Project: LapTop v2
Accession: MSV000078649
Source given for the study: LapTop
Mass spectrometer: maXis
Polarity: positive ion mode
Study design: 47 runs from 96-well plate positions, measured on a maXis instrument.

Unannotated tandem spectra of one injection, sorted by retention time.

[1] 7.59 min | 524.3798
227.127 32%, 335.255 29%, 397.327 32%, 462.428 27%, 483.340 55%, 485.362 29%, 521.388 92%, 522.384 100%

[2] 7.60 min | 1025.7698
163.112 28%, 331.160 27%, 408.162 28%, 505.349 47%, 533.386 45%, 547.447 33%, 561.373 100%, 562.394 37%, 574.275 28%, 579.410 28%, 592.420 29%, 737.526 27%, 1022.708 35%, 1023.629 30%

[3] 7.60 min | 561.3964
163.110 27%, 219.058 26%, 249.108 96%, 263.157 24%, 305.133 100%, 331.221 24%, 493.360 36%, 513.377 23%, 518.382 25%, 524.354 25%, 524.576 25%, 525.365 31%, 558.401 26%, 559.398 85%

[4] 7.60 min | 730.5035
92.916 8%, 423.321 9%, 475.247 9%, 603.402 8%, 661.358 12%, 666.484 9%, 686.691 8%, 711.481 8%, 727.472 8%, 727.531 18%, 727.562 16%, 728.320 8%, 728.492 100%, 728.999 87%

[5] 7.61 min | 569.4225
158.966 29%, 167.111 34%, 183.089 42%, 183.100 28%, 197.129 30%, 235.133 30%, 245.157 28%, 259.176 36%, 310.185 32%, 416.281 29%, 457.298 33%, 483.497 29%, 567.313 40%, 567.398 100%

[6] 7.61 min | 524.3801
135.118 27%, 142.938 39%, 197.970 26%, 397.338 34%, 437.330 26%, 455.149 26%, 467.820 26%, 475.320 31%, 480.895 29%, 485.360 36%, 521.378 100%, 521.856 29%, 522.388 87%, 522.706 27%

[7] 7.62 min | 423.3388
108.028 91%, 147.116 78%, 156.989 80%, 173.123 80%, 182.123 78%, 196.122 80%, 205.198 91%, 227.059 100%, 229.193 89%, 234.122 78%, 321.141 80%, 323.261 78%, 355.026 85%, 387.366 95%

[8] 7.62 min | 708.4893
305.139 5%, 366.142 6%, 524.368 7%, 639.260 5%, 641.453 6%, 704.490 12%, 705.381 100%, 705.465 23%, 705.492 27%, 705.831 7%, 706.243 5%, 706.384 48%, 706.460 23%, 706.737 5%

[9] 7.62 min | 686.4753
221.111 30%, 349.271 36%, 375.280 34%, 389.215 34%, 559.413 27%, 571.363 32%, 617.335 60%, 618.330 32%, 665.426 29%, 682.902 64%, 683.461 100%, 684.278 31%, 684.463 57%, 684.958 70%

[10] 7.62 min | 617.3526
142.941 60%, 151.029 36%, 173.100 49%, 239.084 46%, 247.088 38%, 317.165 52%, 361.268 49%, 409.338 39%, 410.334 40%, 415.281 38%, 497.382 100%, 498.383 60%, 537.366 45%, 615.422 88%

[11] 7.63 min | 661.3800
142.938 27%, 151.035 20%, 237.068 12%, 239.088 18%, 267.120 12%, 333.171 16%, 387.248 14%, 405.228 11%, 541.409 100%, 542.411 18%, 543.412 13%, 557.403 11%, 581.396 24%, 659.467 77%

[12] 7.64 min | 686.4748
361.208 42%, 389.220 38%, 410.370 38%, 433.224 38%, 439.491 41%, 494.380 38%, 524.494 40%, 603.449 51%, 604.449 65%, 618.328 48%, 682.702 40%, 683.482 100%, 683.942 59%, 684.453 69%
